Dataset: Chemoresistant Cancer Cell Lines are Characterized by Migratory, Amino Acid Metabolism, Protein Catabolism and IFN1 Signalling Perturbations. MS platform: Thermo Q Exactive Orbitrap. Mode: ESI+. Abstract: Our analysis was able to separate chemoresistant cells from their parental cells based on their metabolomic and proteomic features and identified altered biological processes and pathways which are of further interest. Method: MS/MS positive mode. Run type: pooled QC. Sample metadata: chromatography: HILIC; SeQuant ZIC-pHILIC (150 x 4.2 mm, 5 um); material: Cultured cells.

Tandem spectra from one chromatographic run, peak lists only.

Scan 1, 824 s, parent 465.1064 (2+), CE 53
strong (>30%): 97.029 136.062 104.107
medium (5-30%): 284.107 86.097 123.055 258.110 346.061 71.073 693.127 98.984 69.034 240.100 125.000

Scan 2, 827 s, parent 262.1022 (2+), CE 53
strong (>30%): 104.107 86.096 284.106 105.110
medium (5-30%): 71.073 125.000 98.984 60.081 185.102 184.073 258.110 240.099 283.110 266.096

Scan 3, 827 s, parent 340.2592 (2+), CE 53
strong (>30%): 100.112 276.728 340.259 210.149 343.306 227.175
medium (5-30%): 452.359 182.154 277.230 213.178 331.254 209.165 83.086 55.054

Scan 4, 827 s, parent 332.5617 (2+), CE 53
strong (>30%): 123.055 136.062
medium (5-30%): 428.036 97.029 80.050 124.059
weak (<5%): 348.070 106.029 232.083 96.045 119.035 137.046 78.034 137.067

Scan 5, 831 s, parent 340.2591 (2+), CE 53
strong (>30%): 100.112 276.728 340.259 210.149 343.307 227.175 182.154
medium (5-30%): 213.178 452.360 209.165 277.229 83.086 331.254 111.044

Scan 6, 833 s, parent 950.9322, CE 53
strong (>30%): 905.677 755.324 441.162 756.335 921.597 906.683 528.191 769.467 837.411 942.498 616.838 482.311 510.180 659.848

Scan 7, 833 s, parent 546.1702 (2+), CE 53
strong (>30%): 104.107 258.110
medium (5-30%): 86.097 125.000 98.984
weak (<5%): 105.110 834.229 184.074 259.114 577.127

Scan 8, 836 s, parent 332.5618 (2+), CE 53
strong (>30%): 123.055 136.062
medium (5-30%): 97.029 80.050 428.037 124.059
weak (<5%): 106.029 96.044 119.035 232.083 137.046 78.034 137.066 348.070

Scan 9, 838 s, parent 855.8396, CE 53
strong (>30%): 716.389 660.363 755.325 847.957 852.765 659.859 441.160 590.104 482.307 517.233

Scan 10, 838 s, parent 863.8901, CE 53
strong (>30%): 663.603

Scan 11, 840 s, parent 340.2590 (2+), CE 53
strong (>30%): 100.112 340.259 276.728 210.149 343.307 182.154 227.175
medium (5-30%): 213.178 277.229 209.165 452.360 83.086 55.055 331.254

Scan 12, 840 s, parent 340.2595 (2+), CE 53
strong (>30%): 100.112 276.728 340.259 210.149 343.306 227.175 182.154 277.229
medium (5-30%): 452.359 213.178 209.165 83.086 331.254 111.044

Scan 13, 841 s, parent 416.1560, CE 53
strong (>30%): 234.077 392.760 64.927 62.929
medium (5-30%): 369.744 189.881 280.812 144.993 278.814 301.830 303.828 212.897 191.879 394.759

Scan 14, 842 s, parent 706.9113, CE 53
strong (>30%): 586.035 568.026 558.325 423.073

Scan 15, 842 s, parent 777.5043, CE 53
strong (>30%): 745.789 659.864 652.004 660.357

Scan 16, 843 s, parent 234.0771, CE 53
strong (>30%): 210.899 187.883 62.929
medium (5-30%): 169.872 192.888
weak (<5%): 151.862 211.902 234.077 197.879 121.966

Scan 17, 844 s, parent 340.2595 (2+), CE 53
strong (>30%): 100.112 276.728 340.259 210.149 343.306 227.175 277.229 182.154
medium (5-30%): 331.254 213.178 452.359 209.165 83.086 55.054

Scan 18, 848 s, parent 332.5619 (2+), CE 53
strong (>30%): 123.055 136.062
medium (5-30%): 97.029 428.035 80.050 233.914 62.929 210.899 187.883 124.059 96.045
weak (<5%): 235.913 137.067 211.069

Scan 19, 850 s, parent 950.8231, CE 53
strong (>30%): 755.326 905.685 756.324 441.163 716.400 482.308 716.899 846.945 528.199 943.056 769.457 921.989 906.689

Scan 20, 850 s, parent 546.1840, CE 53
strong (>30%): 234.077
medium (5-30%): 144.993 235.080 112.073
weak (<5%): 186.020 234.052

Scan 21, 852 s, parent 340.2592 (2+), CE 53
strong (>30%): 100.112 276.728 340.260 210.149 343.306 227.175
medium (5-30%): 277.230 182.154 452.360 213.178 331.254 209.165 83.086 326.281

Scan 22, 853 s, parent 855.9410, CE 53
strong (>30%): 659.853 482.310 441.162 790.427 660.352 832.531 846.955 539.281

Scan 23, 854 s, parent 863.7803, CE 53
strong (>30%): 554.350 676.988

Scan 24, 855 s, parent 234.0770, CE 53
strong (>30%): 210.899 187.883 62.929
medium (5-30%): 169.872 192.888
weak (<5%): 193.999 234.077 211.902 151.862 144.993 197.879 217.015

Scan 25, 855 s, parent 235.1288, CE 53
strong (>30%): 212.897 62.929 189.881 210.899 187.883 64.927
medium (5-30%): 171.870 194.886 193.999
weak (<5%): 169.872 211.902 192.888 217.014 153.860

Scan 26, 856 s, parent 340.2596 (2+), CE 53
strong (>30%): 100.112 276.728 210.149 340.259 343.307 227.175 182.154
medium (5-30%): 277.229 213.178 452.359 209.165 83.086 331.254 111.044

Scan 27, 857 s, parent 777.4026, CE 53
strong (>30%): 411.200 659.859 526.633 645.226 728.678 515.287 652.333

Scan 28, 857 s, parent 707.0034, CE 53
strong (>30%): 600.826

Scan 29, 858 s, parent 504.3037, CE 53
strong (>30%): 132.077
medium (5-30%): 90.055
weak (<5%): 133.081

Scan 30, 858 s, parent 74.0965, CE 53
strong (>30%): 74.096

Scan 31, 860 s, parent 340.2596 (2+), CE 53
strong (>30%): 100.112 276.728 340.259 210.149 343.307 227.175 277.229 182.154
medium (5-30%): 452.360 213.178 209.165 83.086 331.254 55.054

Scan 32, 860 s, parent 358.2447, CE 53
strong (>30%): 132.077
medium (5-30%): 90.055
weak (<5%): 133.081

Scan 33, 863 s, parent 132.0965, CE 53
strong (>30%): 90.055
weak (<5%): 91.058 87.055 86.060 114.066

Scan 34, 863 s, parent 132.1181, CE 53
strong (>30%): 90.055
weak (<5%): 91.058 87.055 114.066 86.060

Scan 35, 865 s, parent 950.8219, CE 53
strong (>30%): 905.676 407.410 919.974

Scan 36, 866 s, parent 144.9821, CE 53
strong (>30%): 62.929 121.966 144.982
medium (5-30%): 103.956
weak (<5%): 85.028 122.970 102.055

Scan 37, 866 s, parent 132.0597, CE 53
strong (>30%): 90.055
weak (<5%): 91.058 87.055 86.060 114.066

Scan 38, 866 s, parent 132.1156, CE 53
strong (>30%): 90.055
weak (<5%): 91.058 86.060 87.055 114.066 68.050

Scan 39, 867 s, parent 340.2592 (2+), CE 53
strong (>30%): 100.112 276.728 340.259 210.149 343.306 227.175 182.154
medium (5-30%): 277.230 213.178 452.359 209.165 83.086 331.254 55.054

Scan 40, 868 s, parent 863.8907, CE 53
strong (>30%): 651.998 652.342 807.168 689.353

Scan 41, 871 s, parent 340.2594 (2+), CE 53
strong (>30%): 100.112 276.728 340.259 210.149 343.306 182.154 277.229 227.175
medium (5-30%): 209.165 212.095 213.178 452.359 83.086 111.044

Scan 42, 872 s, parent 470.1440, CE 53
strong (>30%): 453.343
medium (5-30%): 454.346 100.112 209.165 210.149 435.333 226.191
weak (<5%): 386.101 336.228 208.061 274.092 326.280 182.154 97.029

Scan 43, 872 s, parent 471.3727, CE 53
strong (>30%): 453.343 454.346 100.112
medium (5-30%): 209.165 210.149 435.333 455.350 226.191 208.060
weak (<5%): 336.227 326.280 182.154 97.029 436.335

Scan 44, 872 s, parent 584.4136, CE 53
strong (>30%): 132.077
medium (5-30%): 453.343 90.055 92.057
weak (<5%): 184.073 133.081 454.345 72.081 104.106 183.944 204.934 100.112 355.296 129.066

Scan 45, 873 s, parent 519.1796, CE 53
strong (>30%): 212.095
medium (5-30%): 92.060 58.065 213.098
weak (<5%): 132.077 72.081 129.066

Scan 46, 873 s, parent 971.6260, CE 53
strong (>30%): 652.001 675.682 652.336 709.033 664.126 938.086 804.422 652.673 903.959 756.063 669.878 785.747 868.413 902.812

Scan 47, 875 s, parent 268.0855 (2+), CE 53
strong (>30%): 84.044 127.032 130.050 230.096 186.106
medium (5-30%): 243.043 362.131 60.081 268.085 120.045 76.039 177.033 68.050 69.057

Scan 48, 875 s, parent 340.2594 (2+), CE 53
strong (>30%): 100.112 276.728 340.259 210.149 343.306 227.175 277.229
medium (5-30%): 182.154 452.360 213.178 209.165 331.254 83.086 111.044

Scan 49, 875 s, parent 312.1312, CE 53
strong (>30%): 184.073
medium (5-30%): 98.984 86.096 125.000 71.073 78.017 185.077
weak (<5%): 60.081 84.044 60.991 182.047 181.043

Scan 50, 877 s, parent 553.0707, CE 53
strong (>30%): 184.073
medium (5-30%): 98.984 86.096 125.000 71.073 185.077
weak (<5%): 92.060 60.081

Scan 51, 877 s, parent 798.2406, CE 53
strong (>30%): 184.073
medium (5-30%): 98.984 86.096 125.000 71.073 185.077
weak (<5%): 679.512 60.081

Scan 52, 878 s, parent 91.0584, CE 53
strong (>30%): 56.953 58.069 50.000 82.986

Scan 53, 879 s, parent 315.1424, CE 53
strong (>30%): 184.073
medium (5-30%): 98.984 86.096 125.000 71.073 185.077
weak (<5%): 60.081

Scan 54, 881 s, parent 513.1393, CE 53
strong (>30%): 206.055 146.982
medium (5-30%): 86.097 92.058 184.073
weak (<5%): 207.058 71.073

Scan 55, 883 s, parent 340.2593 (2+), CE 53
strong (>30%): 100.112 276.728 340.259 210.149 343.306 182.154 277.229 227.175
medium (5-30%): 452.359 213.178 331.254 209.165 184.073 83.086

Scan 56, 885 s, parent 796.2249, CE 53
strong (>30%): 184.073
medium (5-30%): 86.096 98.984 125.000 71.073
weak (<5%): 185.077 60.081 104.107 56.050

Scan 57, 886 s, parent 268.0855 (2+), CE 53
strong (>30%): 120.044 84.044
medium (5-30%): 130.050 127.032 230.095 186.106 92.050 65.039 243.043 121.048 362.131 60.081 268.085 76.039

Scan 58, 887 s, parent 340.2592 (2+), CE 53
strong (>30%): 100.112 276.728 340.259 210.149 343.306 182.154 277.229 227.175
medium (5-30%): 452.359 213.178 331.254 209.165 83.086 111.044

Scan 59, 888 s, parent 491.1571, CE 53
strong (>30%): 184.073
medium (5-30%): 98.984 86.096 125.000 71.073 185.077
weak (<5%): 60.081

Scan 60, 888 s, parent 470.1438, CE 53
strong (>30%): 453.343
medium (5-30%): 100.112 454.346 184.073 209.165 210.149 435.332 226.191
weak (<5%): 336.227 326.280 182.154 83.086 98.984 86.096
